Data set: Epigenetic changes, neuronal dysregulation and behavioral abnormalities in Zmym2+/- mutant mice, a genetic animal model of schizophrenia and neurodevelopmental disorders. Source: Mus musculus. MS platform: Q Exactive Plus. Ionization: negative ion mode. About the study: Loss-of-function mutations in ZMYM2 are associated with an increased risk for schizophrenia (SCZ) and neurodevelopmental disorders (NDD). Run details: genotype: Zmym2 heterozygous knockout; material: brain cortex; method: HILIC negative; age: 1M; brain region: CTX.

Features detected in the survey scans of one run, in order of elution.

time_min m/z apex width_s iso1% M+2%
4.37 292.892 2.2e5 10 - -
4.37 124.999 1.2e6 1 - -
4.37 391.070 7.7e5 10 - -
4.37 136.937 1.5e5 6 - -
4.38 156.944 5.8e5 11 - -
4.38 176.047 5.7e5 11 - -
4.38 97.988 4.7e5 2 - -
4.38 255.108 4.1e5 8 - -
4.38 285.047 3.2e5 10 - -
4.38 390.073 2.1e5 11 - -
4.38 259.013 1.4e5 5 - -
4.38 200.990 2.7e5 10 - -
4.38 233.925 2.3e5 9 - -
4.38 173.958 9.1e5 12 17 4
4.38 187.973 2.8e5 10 - -
4.38 253.021 2.6e5 10 - -
4.38 174.108 1.8e5 7 - -
4.39 123.992 1.1e6 8 - -
4.39 174.955 6.9e5 11 - -
4.39 97.988 4.7e5 1 5 -
4.40 232.925 1.3e6 10 - -
4.40 155.947 9.0e5 11 - -
4.40 146.966 8.9e5 10 - -
4.40 142.999 3.4e5 2 - -
4.40 201.026 1.2e5 60 - -
4.40 124.999 1.2e6 2 - -
4.40 169.963 1.6e5 10 - -
4.41 76.970 8.0e5 2 - -
4.41 122.976 2.8e5 6 - -
4.41 246.941 2.3e5 9 - -
4.41 136.937 1.3e5 4 - -
4.41 99.009 2.2e5 6 - -
4.42 156.078 1.8e5 9 - -
4.42 170.960 1.1e5 8 - -
4.42 94.981 6.9e5 9 - -
4.44 283.069 7.8e5 4 - -
4.44 97.988 4.5e5 12 - -
4.44 129.019 3.3e5 2 - -
4.44 73.030 2.7e5 2 - -
4.45 130.087 2.2e5 4 - -
4.45 76.970 8.3e5 4 - -
4.46 145.014 8.9e5 7 8 -
4.46 101.024 3.3e5 9 - -
4.46 363.075 3.2e5 13 - -
4.47 122.976 2.5e5 2 - -
4.47 130.087 2.4e5 2 - -
4.48 87.009 5.1e5 6 - -
4.48 101.024 3.8e5 4 - -
4.48 191.020 2.9e5 16 7 -
4.48 147.030 2.6e5 6 9 -
4.48 131.083 7.5e5 3 - -
4.48 240.119 7.1e5 6 8 -
4.48 129.019 4.5e5 5 - -
4.48 324.093 3.9e5 6 - -
4.48 94.981 7.2e5 4 - -
4.49 73.030 2.7e5 3 - -
4.49 195.125 1.0e5 5 - -
4.50 76.970 6.7e5 1 - -
4.52 355.042 9.5e5 6 - -
4.52 295.020 1.1e5 6 - -
4.52 75.009 3.6e5 2 - -
4.52 142.999 8.5e5 3 - -
4.53 377.024 1.9e5 6 - -
4.53 358.016 1.5e5 6 - -
4.53 459.027 1.5e5 7 - -
4.53 124.999 1.1e6 8 - -
4.53 83.014 1.2e5 11 - -
4.53 356.045 1.0e5 6 - -
4.54 123.992 9.5e5 4 - -
4.54 437.075 7.6e5 13 17 -
4.54 99.009 6.1e5 7 - -
4.54 436.079 1.9e5 15 - -
4.54 437.045 1.3e5 6 - -
4.54 337.078 1.3e5 8 - -
4.54 122.976 2.6e5 4 - -
4.55 130.087 2.1e5 5 - -
4.55 76.970 8.2e5 2 - -
4.55 142.999 1.1e6 6 - -
4.55 75.009 3.0e5 2 - -
4.55 85.030 1.2e5 14 - -
4.55 96.976 1.2e5 4 - -
4.56 127.002 1.4e5 1 - -
4.57 257.987 2.1e5 6 - -
4.57 124.988 1.8e5 6 - -
4.57 131.083 3.8e5 2 - -
4.57 188.971 1.9e5 11 - -
4.57 136.937 1.3e5 4 - -
4.58 122.976 3.1e5 1 - -
4.58 94.981 7.5e5 4 - -
4.59 193.054 2.6e5 12 - -
4.59 130.087 2.1e5 2 - -
4.59 177.040 3.1e5 12 - -
4.59 187.973 2.7e5 11 - -
4.59 200.990 2.5e5 9 - -
4.59 233.924 2.1e5 14 16 -
4.59 169.963 1.7e5 9 21 -
4.59 181.010 1.3e5 14 - -
4.59 123.992 9.6e5 7 - -
4.59 154.062 3.6e5 11 10 -
4.59 73.030 2.9e5 3 - -
4.59 246.941 2.3e5 12 - -
4.59 181.110 1.1e5 5 - -
4.60 156.944 6.3e5 14 - -
4.60 142.020 5.8e5 35 - -
4.60 101.024 3.1e5 8 - -
4.60 119.017 3.0e5 13 - -
4.60 253.021 2.9e5 12 - -
4.60 136.937 1.6e5 7 - -
4.60 95.997 1.6e5 16 - -
4.60 234.922 1.6e5 12 - -
4.60 173.958 1.0e6 14 19 5
4.60 176.043 4.5e5 14 - -
4.60 310.077 3.2e5 5 - -
4.60 223.020 3.2e5 17 - -
4.60 285.047 3.1e5 11 - -
4.60 305.024 1.7e5 9 - -
4.61 155.947 9.5e5 13 13 5
4.61 145.014 8.5e5 14 - -
4.61 75.009 2.2e5 2 - -
4.61 76.970 7.9e5 1 - -
4.61 131.083 2.9e5 3 10 -
4.61 110.072 1.1e5 5 - -
4.62 99.008 3.6e5 3 - -
4.62 99.007 3.6e5 14 - -
4.62 87.009 3.4e5 13 - -
4.62 254.961 2.5e5 26 - -
4.62 292.892 2.3e5 14 - -
4.62 276.943 1.6e5 14 - -
4.62 113.022 1.2e5 12 - -
4.63 263.013 1.0e5 11 - -
4.64 208.069 1.1e5 13 - -
4.64 143.021 1.3e5 17 - -
4.64 194.940 1.2e5 20 - -
4.65 174.955 6.7e5 15 - -
4.65 73.030 2.7e5 3 - -
4.65 127.001 1.7e5 7 - -
4.66 94.981 8.5e5 4 - -
4.66 142.999 5.4e5 2 - -
4.66 99.008 3.3e5 2 - -
4.66 131.083 2.1e5 6 - -
4.66 204.971 1.9e5 31 - -
4.66 124.007 1.2e5 11 - -
4.66 124.999 1.1e6 2 - -
4.66 433.297 4.0e5 69 24 -
4.66 524.300 2.9e5 4 31 -
4.66 75.009 1.9e5 2 - -
4.66 345.016 1.2e5 12 - -
4.67 76.970 9.9e5 6 - -
4.67 99.006 3.9e5 2 - -
4.68 73.030 2.8e5 2 - -
4.68 568.269 7.3e5 5 37 7
4.68 122.976 3.5e5 6 - -
4.68 590.251 1.1e5 5 - -
4.69 75.009 2.1e5 2 - -
4.69 150.846 1.4e5 4 - -
4.69 522.284 1.1e5 5 - -
4.69 333.060 9.4e5 5 11 -
4.70 73.030 2.6e5 3 - -
4.71 123.992 9.2e5 2 - -
4.71 75.009 1.9e5 4 - -
4.71 358.947 1.3e5 13 - -
4.72 122.976 3.0e5 2 - -
4.73 94.981 7.8e5 3 - -
4.73 108.020 1.1e6 2 - -
4.73 124.999 1.0e6 3 - -
4.74 287.052 1.3e5 6 - -
4.74 103.004 2.3e5 6 - -
4.74 286.974 1.4e5 26 - -
4.74 90.986 1.3e5 26 - -
4.75 151.032 3.4e5 8 - -
4.75 73.029 2.4e5 2 - -
4.75 76.970 1.0e6 1 - -
4.75 111.020 6.2e5 7 - -
4.76 123.992 8.3e5 4 - -
4.76 94.981 8.1e5 7 - -
4.76 142.999 4.3e5 4 - -
4.77 175.025 1.8e5 5 - -
4.77 75.009 1.7e5 6 - -
4.77 241.012 7.8e5 5 - -
4.77 122.976 2.9e5 5 - -
4.78 73.030 2.6e5 3 - -
4.78 124.999 9.0e5 7 - -
4.80 95.997 1.2e5 5 - -
4.80 152.023 8.9e5 12 - -
4.81 325.042 2.7e5 5 - -
4.82 130.087 2.2e5 2 - -
4.82 99.006 3.2e5 4 - -
4.83 123.992 7.6e5 9 - -
4.83 236.004 4.5e5 12 - -
4.83 73.030 2.8e5 2 - -
4.84 89.024 1.2e6 1 - -
4.85 142.999 5.9e5 5 - -
4.85 122.976 2.8e5 3 - -
4.85 130.087 2.0e5 6 - -
4.85 94.981 7.1e5 1 - -
4.85 97.988 3.1e5 4 - -
4.85 129.019 1.7e5 5 - -
4.85 151.035 1.3e5 6 - -
4.86 103.004 2.2e5 17 - -
4.87 246.981 2.6e5 40 8 -
4.87 75.009 1.4e5 3 - -
4.89 124.988 1.5e5 2 - -
4.89 283.069 1.2e5 4 - -
4.89 89.024 1.2e6 3 - -
4.89 122.976 2.5e5 2 - -
4.89 129.019 2.3e5 2 - -
4.89 410.988 1.3e5 17 - -
4.89 231.135 1.2e5 5 - -
4.90 73.030 2.8e5 12 - -
4.90 97.988 2.6e5 2 - -
4.91 89.024 1.2e6 4 - -
4.91 94.981 8.2e5 4 - -
4.91 122.976 2.7e5 1 - -
4.91 328.985 1.8e5 25 - -
4.93 71.014 3.9e5 3 - -
4.94 124.988 2.0e5 3 - -
4.94 130.087 1.9e5 2 - -
4.94 94.981 8.5e5 7 - -
4.94 108.996 3.1e5 44 - -
4.95 99.009 6.1e5 6 - -
4.95 128.035 2.0e5 2 - -
4.95 124.988 1.9e5 2 - -
4.95 257.987 3.9e5 8 - -
4.95 122.976 2.6e5 2 - -
4.95 154.999 1.6e5 10 - -
4.97 123.992 5.8e5 1 - -
4.97 71.014 4.5e5 3 4 -
4.98 99.009 6.2e5 6 - -
4.98 124.999 6.1e5 2 - -
4.99 123.992 5.5e5 2 - -
4.99 173.958 3.9e5 3 - -
4.99 97.988 2.5e5 5 5 -
5.00 76.970 1.1e6 10 - -
5.01 75.009 1.2e5 15 - -
5.01 332.035 1.3e5 3 - -
5.01 89.024 1.2e6 4 - -
5.02 76.970 1.1e6 2 - -
5.02 231.024 7.1e5 2 6 -
5.02 124.999 5.2e5 1 - -
5.02 250.031 6.7e5 4 7 -
5.03 550.062 2.0e5 5 - -
5.03 128.030 1.5e5 2 - -
5.04 94.981 7.8e5 6 - -
5.04 71.014 5.8e5 2 - -
5.04 97.988 2.3e5 7 - -
5.04 719.100 1.0e5 4 - -
5.05 528.080 2.7e5 5 - -
5.05 359.046 1.1e6 6 12 -
5.05 167.021 1.3e6 3 - -
5.05 129.019 5.8e5 4 11 -
5.05 169.031 3.1e5 6 - -
5.05 129.033 2.3e5 4 - -
5.05 154.999 1.1e5 5 - -
5.05 124.015 1.1e5 2 - -
5.06 536.046 2.1e5 6 - -
5.06 244.014 1.7e5 7 - -
5.06 71.014 1.1e6 1 - -
5.06 118.993 2.4e5 36 - -
5.07 76.970 7.8e5 4 - -
5.07 147.043 6.7e5 5 - -
5.07 122.976 3.1e5 11 - -
5.07 103.053 2.1e5 5 - -
5.07 100.040 3.7e5 5 - -
5.07 84.046 1.4e5 5 - -
5.08 85.030 5.2e5 5 - -
5.08 514.065 2.4e5 5 - -
5.08 227.202 1.1e5 3 - -
5.08 132.025 7.0e5 4 - -
5.08 124.999 5.0e5 6 - -
5.08 338.067 1.9e5 5 - -
5.08 73.125 1.1e5 4 - -
5.09 101.024 3.7e5 7 - -
5.09 228.049 1.6e5 5 - -
5.09 155.002 1.0e5 9 - -
5.10 146.041 7.3e5 2 - -
5.10 116.007 5.7e5 5 - -
5.10 522.031 1.9e5 6 - -
5.10 146.064 1.8e5 5 - -
5.10 361.004 1.1e5 4 - -
5.10 303.070 1.1e5 4 - -
5.10 117.008 1.2e5 4 - -
5.10 146.066 1.1e5 3 - -
5.11 89.037 1.9e5 5 - -
5.11 70.030 1.3e5 2 - -
5.11 98.025 1.2e5 22 - -
5.11 73.124 1.1e5 6 - -
5.11 74.025 1.1e5 8 - -
5.11 123.057 1.0e5 2 - -
5.11 302.069 3.9e5 5 - -
5.11 73.030 2.6e5 7 - -
5.12 323.048 1.4e6 5 7 -
5.12 89.024 1.1e6 6 - -
5.12 345.030 9.1e5 6 - -
5.12 331.014 5.8e5 5 - -
5.12 500.049 2.7e5 5 - -
5.12 72.009 3.3e5 4 - -
5.12 130.087 2.2e5 12 - -
5.12 214.034 1.6e5 3 - -
5.12 123.992 5.1e5 2 - -
5.12 508.015 1.4e5 3 - -
5.13 309.032 5.2e5 4 - -
5.14 229.998 1.2e5 5 - -
5.15 154.012 8.9e5 6 6 -
5.15 94.981 7.3e5 2 - -
5.15 486.033 1.4e5 4 - -
5.15 487.101 1.2e5 5 - -
5.15 76.970 8.9e5 3 - -
5.16 236.016 4.1e5 5 - -
5.16 217.008 4.2e5 3 - -
5.16 231.024 1.7e5 2 - -
5.16 428.027 1.6e5 4 - -
5.16 75.009 1.1e5 3 - -
5.17 124.999 4.9e5 14 - -
5.17 130.088 2.1e5 3 12 -
5.18 98.972 1.7e5 2 - -
5.18 131.083 1.4e5 14 - -
5.18 76.970 1.2e6 6 - -
5.18 94.981 9.7e5 2 - -
5.18 108.996 3.1e5 19 - -
5.18 90.986 1.2e5 23 - -
5.19 96.976 2.3e5 1 - -
5.20 97.988 2.4e5 8 - -
5.20 99.006 1.8e5 18 - -
5.20 89.024 1.3e6 17 - -
5.21 160.062 2.6e5 4 8 -
5.21 99.009 3.4e5 9 - -
5.22 142.999 7.6e5 13 - -
5.22 227.102 3.0e5 11 - -
5.22 78.966 2.1e5 2 - -
5.22 94.981 9.1e5 3 - -
5.22 98.972 8.9e5 2 - -
5.22 246.982 1.6e5 31 - -
5.23 123.992 4.9e5 3 - -
5.23 73.030 2.6e5 2 4 -
5.23 129.020 1.5e5 2 7 -
5.24 122.976 3.2e5 6 - -
5.24 98.972 1.4e6 1 - -
5.24 230.076 1.2e5 8 - -
5.25 94.981 8.4e5 3 - -
5.25 124.988 1.1e5 4 - -
5.25 130.087 1.9e5 4 - -
5.25 151.026 1.4e5 13 - -
5.26 122.976 2.8e5 2 - -
5.27 96.976 8.1e5 4 - -
5.28 123.992 5.0e5 2 - -
5.28 73.030 2.5e5 3 - -
5.28 97.988 2.0e5 1 - -
5.28 99.972 1.6e5 3 - -
5.28 105.019 1.5e5 51 - -
5.28 257.987 2.3e5 33 - -
5.29 97.988 2.1e5 2 - -
5.30 76.970 1.1e6 2 - -
5.30 99.972 1.9e5 1 - -
5.31 122.976 3.2e5 2 - -
5.31 75.009 1.1e5 2 - -
5.32 94.981 8.8e5 2 - -
5.32 123.992 4.7e5 2 - -
5.33 73.030 2.7e5 6 - -
5.33 97.988 2.0e5 10 - -
5.33 254.961 1.5e5 77 - -
5.33 99.972 2.9e5 3 - -
5.33 221.060 1.6e5 4 - -
5.34 123.992 4.8e5 2 - -
5.34 118.993 1.9e5 15 - -
5.35 100.969 1.9e5 4 - -
5.35 130.087 1.9e5 5 - -
5.36 96.976 1.3e6 9 - -
5.37 122.976 3.2e5 4 - -
5.37 94.981 9.7e5 5 - -
5.37 99.972 3.0e5 2 - -
5.37 100.969 2.0e5 9 - -
5.37 178.945 1.2e5 8 - -
5.39 146.966 1.0e6 17 - -
5.39 176.949 1.6e5 13 - -
5.40 78.966 1.2e6 3 - -
5.40 123.992 4.7e5 7 - -
5.40 124.999 4.4e5 1 - -
5.40 122.976 3.7e5 3 - -
5.40 99.972 2.8e5 1 - -
5.40 231.099 1.5e5 4 10 -
5.41 253.050 1.1e5 4 - -
5.41 78.966 1.2e6 2 - -
5.42 142.999 5.2e5 3 - -
5.42 128.035 1.4e5 3 - -
5.43 78.966 1.0e6 5 - -
5.43 130.087 2.0e5 5 10 -
5.44 75.009 1.1e5 6 - -
5.45 124.999 4.2e5 10 - -
5.45 99.009 2.4e5 3 - -
5.46 122.976 3.2e5 2 - -
5.46 129.020 1.1e5 3 - -
5.47 128.035 1.6e5 6 - -
5.47 274.105 1.3e5 5 29 -
5.48 129.020 1.0e5 5 - -
5.49 94.981 1.0e6 5 - -
5.49 122.976 3.3e5 2 - -
5.50 73.030 2.6e5 7 - -
5.51 130.087 1.8e5 3 - -
5.51 122.976 3.2e5 1 - -
5.51 99.009 2.1e5 2 - -
